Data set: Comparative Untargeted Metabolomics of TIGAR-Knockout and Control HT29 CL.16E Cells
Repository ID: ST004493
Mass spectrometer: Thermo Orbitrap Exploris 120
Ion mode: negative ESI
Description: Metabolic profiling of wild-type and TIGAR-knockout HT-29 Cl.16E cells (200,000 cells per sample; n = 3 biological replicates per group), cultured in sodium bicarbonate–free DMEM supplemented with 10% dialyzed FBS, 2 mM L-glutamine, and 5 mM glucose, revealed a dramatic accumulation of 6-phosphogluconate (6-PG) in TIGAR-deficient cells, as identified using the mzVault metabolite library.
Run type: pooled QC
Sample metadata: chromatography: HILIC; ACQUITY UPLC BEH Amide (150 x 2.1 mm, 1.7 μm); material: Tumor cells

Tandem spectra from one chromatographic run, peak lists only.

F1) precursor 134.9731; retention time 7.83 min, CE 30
66.0098 , 0.132 / 76.9701 , 0.047 /
92.0262 , 0.012 / 93.0207 , 0.081 /
94.9806 , 0.594 / 98.9520 , 0.067 /
107.0242 , 0.013 / 107.0363 , 0.019 /
108.0316 , 0.071 / 109.9421 , 0.113 /
116.9631 , 0.035 / 134.9732 , 1.000

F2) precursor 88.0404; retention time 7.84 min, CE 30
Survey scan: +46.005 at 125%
41.0034 , 0.012 / 41.9985 , 0.017 /
43.0190 , 0.066 / 59.0138 , 0.036 /
71.0140 , 0.012 / 73.0117 , 0.019 /
88.0404 , 1.000

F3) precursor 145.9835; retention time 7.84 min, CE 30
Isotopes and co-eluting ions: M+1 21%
40.0193 , 0.186 / 56.9958 , 1.000 /
60.9932 , 0.046 / 66.0097 , 0.087 /
74.9643 , 0.028 / 80.0118 , 0.109 /
92.0127 , 0.035 / 100.9856 , 0.124 /
108.9910 , 0.023 / 118.0161 , 0.023 /
119.0240 , 0.037

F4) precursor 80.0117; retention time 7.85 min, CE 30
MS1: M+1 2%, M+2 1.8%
40.0193 , 1.000 / 56.9959 , 0.023

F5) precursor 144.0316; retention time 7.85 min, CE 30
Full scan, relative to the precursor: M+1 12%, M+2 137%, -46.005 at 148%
56.9958 , 1.000 / 60.9932 , 0.056 /
74.9641 , 0.028 / 80.0119 , 0.044 /
99.0064 , 0.023 / 100.9856 , 0.176 /
144.0316 , 0.083

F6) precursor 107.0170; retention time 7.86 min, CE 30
41.9985 , 1.000 / 66.0101 , 0.060 /
89.0066 , 0.139 / 107.0173 , 0.221

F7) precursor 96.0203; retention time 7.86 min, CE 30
56.9957 , 0.164 / 76.9700 , 1.000 /
77.9695 , 0.097 / 78.9667 , 0.034 /
96.0202 , 0.025

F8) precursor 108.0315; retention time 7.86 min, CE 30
41.9985 , 1.000 / 66.0100 , 0.350 /
89.0057 , 0.264 / 108.0318 , 0.432

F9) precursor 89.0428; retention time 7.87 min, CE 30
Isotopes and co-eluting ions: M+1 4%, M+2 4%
43.0189 , 0.067 / 59.0138 , 0.035 /
89.0428 , 1.000

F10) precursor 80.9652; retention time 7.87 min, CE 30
40.0193 , 1.000 / 41.9985 , 0.226 /
80.9652 , 0.398

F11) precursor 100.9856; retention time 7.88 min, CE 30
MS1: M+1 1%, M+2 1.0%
56.9958 , 1.000 / 60.9931 , 0.122 /
80.0118 , 0.050

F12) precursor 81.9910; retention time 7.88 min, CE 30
41.9986 , 1.000 / 81.9911 , 0.039

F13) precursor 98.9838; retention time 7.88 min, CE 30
41.9986 , 0.146 / 46.0639 , 0.098 /
56.9960 , 0.378 / 58.9915 , 0.812 /
59.0139 , 1.000 / 60.0091 , 0.144

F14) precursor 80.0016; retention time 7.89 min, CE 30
40.0193 , 1.000 / 56.9959 , 0.026 /
80.0016 , 0.231

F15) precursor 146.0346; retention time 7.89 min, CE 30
40.0193 , 0.236 / 56.9958 , 1.000 /
60.9931 , 0.056 / 66.0095 , 0.131 /
68.9959 , 0.022 / 71.9075 , 0.020 /
74.9644 , 0.029 / 80.0119 , 0.159 /
92.0129 , 0.074 / 100.9857 , 0.145 /
118.0164 , 0.032 / 119.0240 , 0.060 /
146.0348 , 0.069

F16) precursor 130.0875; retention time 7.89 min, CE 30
60.8954 , 0.307 / 61.0228 , 0.265 /
80.0209 , 0.296 / 130.0878 , 1.000

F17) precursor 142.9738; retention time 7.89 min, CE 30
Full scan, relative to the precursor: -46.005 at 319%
57.0347 , 0.329 / 59.0139 , 0.875 /
73.0291 , 0.351 / 99.0065 , 1.000

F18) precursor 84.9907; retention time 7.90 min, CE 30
41.9986 , 0.021 / 44.9982 , 1.000 /
84.9908 , 0.159

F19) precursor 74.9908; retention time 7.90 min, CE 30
41.2810 , 0.291 / 46.0741 , 0.336 /
46.1075 , 0.332 / 57.5374 , 0.429 /
57.9935 , 0.545 / 73.0810 , 0.320 /
74.9907 , 1.000

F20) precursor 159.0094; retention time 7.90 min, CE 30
41.9987 , 0.043 / 78.9590 , 0.708 /
119.0170 , 0.754 / 132.0319 , 0.045 /
133.0269 , 0.173 / 134.9736 , 0.156 /
135.9728 , 0.068 / 136.9709 , 0.044 /
159.0093 , 1.000

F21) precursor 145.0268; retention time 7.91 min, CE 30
40.0193 , 0.090 / 56.9958 , 1.000 /
60.9931 , 0.061 / 66.0099 , 0.032 /
68.9957 , 0.023 / 74.9641 , 0.042 /
80.0118 , 0.060 / 100.9857 , 0.170 /
108.9911 , 0.023 / 145.0268 , 0.095

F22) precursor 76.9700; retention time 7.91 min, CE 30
50.9506 , 0.007 / 56.9262 , 0.006 /
68.0138 , 0.006 / 76.9700 , 1.000

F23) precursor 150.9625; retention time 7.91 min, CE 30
44.9982 , 1.000 / 60.8327 , 0.266

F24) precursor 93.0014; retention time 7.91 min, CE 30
65.0145 , 0.685 / 66.0098 , 1.000 /
74.9909 , 0.827

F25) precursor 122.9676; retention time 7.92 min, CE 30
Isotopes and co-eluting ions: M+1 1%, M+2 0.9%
56.9958 , 1.000 / 59.9854 , 0.034 /
80.0119 , 0.052 / 122.9677 , 0.304

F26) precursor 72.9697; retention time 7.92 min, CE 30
44.3426 , 0.866 / 52.5207 , 0.995 /
54.0659 , 1.000

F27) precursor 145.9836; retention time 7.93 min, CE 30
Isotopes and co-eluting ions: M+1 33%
40.0193 , 0.328 / 56.9958 , 1.000 /
60.9932 , 0.052 / 66.0098 , 0.244 /
68.9959 , 0.079 / 74.9645 , 0.102 /
80.0118 , 0.176 / 83.0017 , 0.042 /
92.0129 , 0.074 / 100.9859 , 0.113 /
108.9908 , 0.070 / 118.0162 , 0.041 /
119.0240 , 0.098 / 145.9846 , 0.034

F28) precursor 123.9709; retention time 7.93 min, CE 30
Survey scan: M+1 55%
41.9986 , 0.058 / 44.9981 , 0.076 /
56.9958 , 1.000 / 59.9854 , 0.047 /
80.0118 , 0.060 / 96.9884 , 0.025

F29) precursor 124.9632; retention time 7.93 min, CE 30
41.9985 , 0.939 / 44.9983 , 1.000 /
56.9960 , 0.632 / 81.9910 , 0.990

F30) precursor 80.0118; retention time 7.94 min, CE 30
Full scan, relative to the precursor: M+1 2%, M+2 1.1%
40.0193 , 1.000

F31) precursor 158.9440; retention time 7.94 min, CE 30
55.9922 , 0.036 / 78.9590 , 1.000 /
86.0258 , 0.035 / 119.0169 , 0.599 /
132.0319 , 0.050 / 133.0274 , 0.113 /
134.9726 , 0.064 / 158.9480 , 0.035

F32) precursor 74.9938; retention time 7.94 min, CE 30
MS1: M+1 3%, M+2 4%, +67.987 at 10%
50.1698 , 0.165 / 57.9936 , 0.576 /
63.4750 , 0.153 / 65.5908 , 0.149 /
67.9053 , 0.146 / 74.9948 , 1.000

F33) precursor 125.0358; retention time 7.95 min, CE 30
41.9986 , 1.000 / 44.9982 , 0.552 /
56.9957 , 0.475 / 81.9912 , 0.938 /
125.0354 , 0.386

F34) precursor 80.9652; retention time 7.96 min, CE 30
40.0193 , 0.658 / 80.9652 , 1.000

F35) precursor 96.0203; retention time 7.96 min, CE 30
56.9958 , 0.027 / 76.9700 , 1.000 /
77.9696 , 0.095 / 78.9591 , 0.041 /
78.9668 , 0.034

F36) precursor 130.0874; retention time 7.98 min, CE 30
41.2877 , 0.170 / 45.6416 , 0.159 /
50.3295 , 0.183 / 51.5451 , 0.167 /
65.6007 , 0.180 / 106.7240 , 0.158 /
126.2388 , 0.158 / 128.0357 , 0.270 /
130.0869 , 1.000

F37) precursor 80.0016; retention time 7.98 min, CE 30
40.0192 , 0.718 / 80.0015 , 1.000

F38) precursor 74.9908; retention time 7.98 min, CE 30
40.9842 , 0.010 / 41.9985 , 0.032 /
57.9935 , 0.213 / 58.0060 , 0.042 /
59.9673 , 0.046 / 72.0464 , 0.011 /
72.9932 , 0.028 / 74.9941 , 1.000

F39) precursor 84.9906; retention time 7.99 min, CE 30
44.9983 , 0.732 / 59.9747 , 0.150 /
84.9908 , 1.000

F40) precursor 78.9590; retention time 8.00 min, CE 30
40.0193 , 0.019 / 50.8790 , 0.017 /
55.8535 , 0.017 / 60.2269 , 0.017 /
74.9758 , 0.013 / 78.9592 , 1.000

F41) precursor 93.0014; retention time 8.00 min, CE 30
65.0145 , 0.706 / 65.9987 , 0.120 /
66.0098 , 0.871 / 73.0114 , 0.121 /
74.9909 , 0.935 / 75.9903 , 0.127 /
76.9703 , 0.162 / 76.9878 , 0.195 /
93.0017 , 1.000

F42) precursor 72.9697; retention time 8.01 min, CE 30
44.9983 , 1.000 / 45.0388 , 0.458 /
45.5418 , 0.408 / 47.5641 , 0.414 /
59.2368 , 0.403 / 60.1862 , 0.506 /
61.6705 , 0.396

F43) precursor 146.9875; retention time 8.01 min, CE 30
61.9885 , 0.685 / 64.0065 , 0.172 /
65.9872 , 0.116 / 66.0097 , 1.000 /
76.9617 , 0.259 / 87.0084 , 0.136 /
92.0128 , 0.809 / 119.0237 , 0.625 /
145.0275 , 0.162 / 146.9875 , 0.978

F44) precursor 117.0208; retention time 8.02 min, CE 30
60.9930 , 0.395 / 72.9696 , 0.199 /
73.0295 , 0.171 / 74.0249 , 0.118 /
90.0098 , 0.219 / 99.9256 , 0.376 /
117.0205 , 1.000

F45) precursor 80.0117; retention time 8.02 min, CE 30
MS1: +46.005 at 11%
40.0193 , 1.000

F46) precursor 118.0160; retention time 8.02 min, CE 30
60.9751 , 0.048 / 73.0294 , 0.032 /
76.9700 , 1.000 / 78.9589 , 0.098 /
90.0099 , 0.030 / 94.9805 , 0.133 /
101.0063 , 0.155 / 118.0158 , 0.050

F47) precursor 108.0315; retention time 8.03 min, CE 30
65.9986 , 0.308 / 66.0099 , 0.625 /
88.0058 , 0.239 / 89.0064 , 0.360 /
108.0317 , 1.000

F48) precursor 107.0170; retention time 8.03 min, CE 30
41.9986 , 0.417 / 65.0146 , 0.176 /
65.9984 , 0.161 / 66.0100 , 0.398 /
89.0061 , 0.623 / 107.0171 , 1.000

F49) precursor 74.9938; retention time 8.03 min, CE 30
47.6793 , 0.063 / 49.2888 , 0.065 /
57.9935 , 0.094 / 74.9942 , 1.000

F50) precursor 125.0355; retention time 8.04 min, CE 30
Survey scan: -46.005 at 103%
41.9986 , 1.000 / 43.9668 , 0.342 /
81.9906 , 0.415 / 125.0361 , 0.832

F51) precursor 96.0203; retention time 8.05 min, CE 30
76.9701 , 1.000 / 77.9696 , 0.101 /
78.9591 , 0.052 / 78.9668 , 0.034

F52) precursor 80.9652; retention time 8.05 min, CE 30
40.0193 , 0.224 / 80.9652 , 1.000

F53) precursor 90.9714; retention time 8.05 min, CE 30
50.0037 , 0.101 / 59.0140 , 0.074 /
74.9909 , 1.000 / 87.8632 , 0.032 /
90.9715 , 0.194

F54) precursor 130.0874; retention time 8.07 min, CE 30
58.0300 , 0.194 / 85.0295 , 0.204 /
128.0359 , 0.277 / 130.0872 , 1.000

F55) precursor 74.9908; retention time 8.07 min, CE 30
57.9936 , 0.168 / 74.9942 , 1.000

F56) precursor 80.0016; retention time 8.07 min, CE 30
40.0194 , 0.393 / 64.9276 , 0.062 /
80.0016 , 1.000

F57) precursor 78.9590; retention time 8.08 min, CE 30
44.4637 , 0.017 / 52.3023 , 0.017 /
60.9839 , 0.017 / 78.9591 , 1.000

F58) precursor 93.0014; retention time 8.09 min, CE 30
65.0146 , 0.623 / 65.9985 , 0.097 /
66.0100 , 0.693 / 73.0117 , 0.159 /
74.9908 , 0.952 / 75.9904 , 0.102 /
76.9878 , 0.113 / 93.0017 , 1.000

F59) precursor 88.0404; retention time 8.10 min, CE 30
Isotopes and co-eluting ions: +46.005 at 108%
41.0033 , 0.018 / 41.9985 , 0.013 /
43.0190 , 0.070 / 44.0142 , 0.011 /
59.0138 , 0.034 / 60.9749 , 0.005 /
71.0140 , 0.011 / 73.0114 , 0.018 /
88.0404 , 1.000

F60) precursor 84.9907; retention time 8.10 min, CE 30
41.9986 , 0.122 / 44.9984 , 0.355 /
50.9311 , 0.115 / 84.9906 , 1.000

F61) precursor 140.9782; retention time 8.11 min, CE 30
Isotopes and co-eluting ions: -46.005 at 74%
41.9985 , 0.423 / 74.9939 , 1.000 /
93.0304 , 0.304 / 111.9880 , 0.306

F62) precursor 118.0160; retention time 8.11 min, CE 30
60.9751 , 0.048 / 76.9700 , 1.000 /
78.9590 , 0.084 / 90.0098 , 0.021 /
94.9806 , 0.134 / 101.0063 , 0.135 /
118.0155 , 0.063

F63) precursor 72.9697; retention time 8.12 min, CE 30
44.9983 , 1.000 / 60.8038 , 0.533 /
66.7494 , 0.461

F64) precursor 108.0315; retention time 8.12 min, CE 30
47.0745 , 0.280 / 65.0146 , 0.368 /
65.9987 , 0.462 / 66.0099 , 0.789 /
108.0320 , 1.000

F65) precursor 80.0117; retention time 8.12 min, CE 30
40.0193 , 1.000

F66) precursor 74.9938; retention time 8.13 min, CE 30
50.7229 , 0.051 / 57.9935 , 0.154 /
59.9675 , 0.067 / 74.9942 , 1.000

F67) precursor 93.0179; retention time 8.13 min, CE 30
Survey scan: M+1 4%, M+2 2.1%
65.0146 , 0.106 / 66.0097 , 0.115 /
73.0113 , 0.014 / 74.9908 , 0.143 /
76.9702 , 0.016 / 76.9876 , 0.015 /
93.0208 , 1.000

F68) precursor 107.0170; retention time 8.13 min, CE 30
41.9987 , 0.324 / 63.9500 , 0.156 /
66.0099 , 0.413 / 89.0067 , 0.544 /
107.0174 , 1.000

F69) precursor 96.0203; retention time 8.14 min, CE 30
76.9700 , 1.000 / 77.9695 , 0.100 /
78.9590 , 0.047 / 78.9667 , 0.034

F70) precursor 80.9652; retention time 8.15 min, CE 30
40.0193 , 0.110 / 80.9652 , 1.000

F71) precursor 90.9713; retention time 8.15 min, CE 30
50.0037 , 0.100 / 59.0139 , 0.065 /
59.9676 , 0.034 / 74.9908 , 1.000 /
83.8700 , 0.032 / 90.9712 , 0.192

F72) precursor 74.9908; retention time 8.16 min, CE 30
46.2322 , 0.056 / 47.5335 , 0.051 /
49.3356 , 0.048 / 57.9935 , 0.126 /
58.0063 , 0.075 / 74.9941 , 1.000

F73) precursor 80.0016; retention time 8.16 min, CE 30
40.0194 , 0.211 / 80.0016 , 1.000

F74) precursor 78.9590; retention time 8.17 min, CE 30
44.0000 , 0.016 / 78.9591 , 1.000

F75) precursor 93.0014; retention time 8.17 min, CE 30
65.0145 , 0.595 / 66.0097 , 0.539 /
74.9908 , 1.000 / 75.9907 , 0.095 /
76.9698 , 0.119 / 82.8843 , 0.097 /
93.0015 , 0.902

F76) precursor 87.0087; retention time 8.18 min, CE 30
41.9985 , 0.453 / 87.0088 , 1.000

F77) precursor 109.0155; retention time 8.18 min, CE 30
65.9989 , 0.112 / 66.0098 , 0.282 /
66.0350 , 0.238 / 67.0304 , 0.098 /
68.0254 , 0.114 / 82.0297 , 0.100 /
94.0481 , 0.087 / 109.0154 , 1.000

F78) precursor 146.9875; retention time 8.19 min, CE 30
49.0430 , 0.126 / 66.0097 , 0.994 /
87.0087 , 0.194 / 92.0130 , 0.582 /
119.0242 , 0.681 / 119.0345 , 0.177 /
145.0267 , 0.186 / 146.9874 , 1.000

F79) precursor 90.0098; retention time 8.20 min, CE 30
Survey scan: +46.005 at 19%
43.0189 , 0.359 / 59.0137 , 0.196 /
73.0113 , 0.081 / 74.9907 , 0.865 /
90.0096 , 1.000

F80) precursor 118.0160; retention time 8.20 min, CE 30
60.9750 , 0.050 / 73.0294 , 0.026 /
76.9700 , 1.000 / 78.9591 , 0.056 /
94.9806 , 0.168 / 101.0064 , 0.147 /
118.0158 , 0.055

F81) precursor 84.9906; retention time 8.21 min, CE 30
41.9986 , 0.141 / 44.9983 , 0.350 /
48.9452 , 0.119 / 84.9905 , 1.000

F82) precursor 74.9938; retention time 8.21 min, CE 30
43.6360 , 0.052 / 47.3194 , 0.054 /
50.1055 , 0.058 / 57.5521 , 0.052 /
57.9935 , 0.167 / 74.9943 , 1.000

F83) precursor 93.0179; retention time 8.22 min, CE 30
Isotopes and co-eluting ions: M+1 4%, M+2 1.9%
40.9530 , 0.015 / 42.0454 , 0.014 /
65.0144 , 0.108 / 66.0097 , 0.110 /
74.9908 , 0.179 / 75.9906 , 0.023 /
76.9878 , 0.023 / 93.0206 , 1.000

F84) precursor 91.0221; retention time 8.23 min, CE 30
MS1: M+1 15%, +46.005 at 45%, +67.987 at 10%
50.0037 , 0.076 / 59.0138 , 0.072 /
74.9908 , 1.000 / 91.0222 , 0.906

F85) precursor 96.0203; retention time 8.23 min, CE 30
76.9700 , 1.000 / 77.9696 , 0.098 /
78.9591 , 0.039 / 78.9668 , 0.029

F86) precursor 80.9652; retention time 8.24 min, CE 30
40.0193 , 0.100 / 72.9857 , 0.052 /
80.9651 , 1.000

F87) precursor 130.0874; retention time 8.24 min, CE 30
41.9986 , 0.157 / 67.9705 , 0.152 /
73.9769 , 0.168 / 85.0296 , 0.218 /
128.0355 , 0.359 / 130.0870 , 1.000

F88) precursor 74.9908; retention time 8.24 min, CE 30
41.0980 , 0.049 / 45.4809 , 0.051 /
52.1611 , 0.045 / 57.9935 , 0.143 /
61.4959 , 0.051 / 74.9942 , 1.000

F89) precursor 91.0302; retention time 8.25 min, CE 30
50.0037 , 0.100 / 59.0140 , 0.078 /
66.0099 , 0.029 / 74.9907 , 1.000 /
91.0303 , 0.408

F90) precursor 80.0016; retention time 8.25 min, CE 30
40.0193 , 0.208 / 80.0016 , 1.000

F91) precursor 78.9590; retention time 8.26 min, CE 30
41.2346 , 0.022 / 46.6900 , 0.021 /
53.9532 , 0.020 / 55.4653 , 0.019 /
63.4314 , 0.019 / 69.3558 , 0.017 /
69.6865 , 0.018 / 70.3460 , 0.019 /
70.4011 , 0.022 / 76.0049 , 0.017 /
78.9592 , 1.000
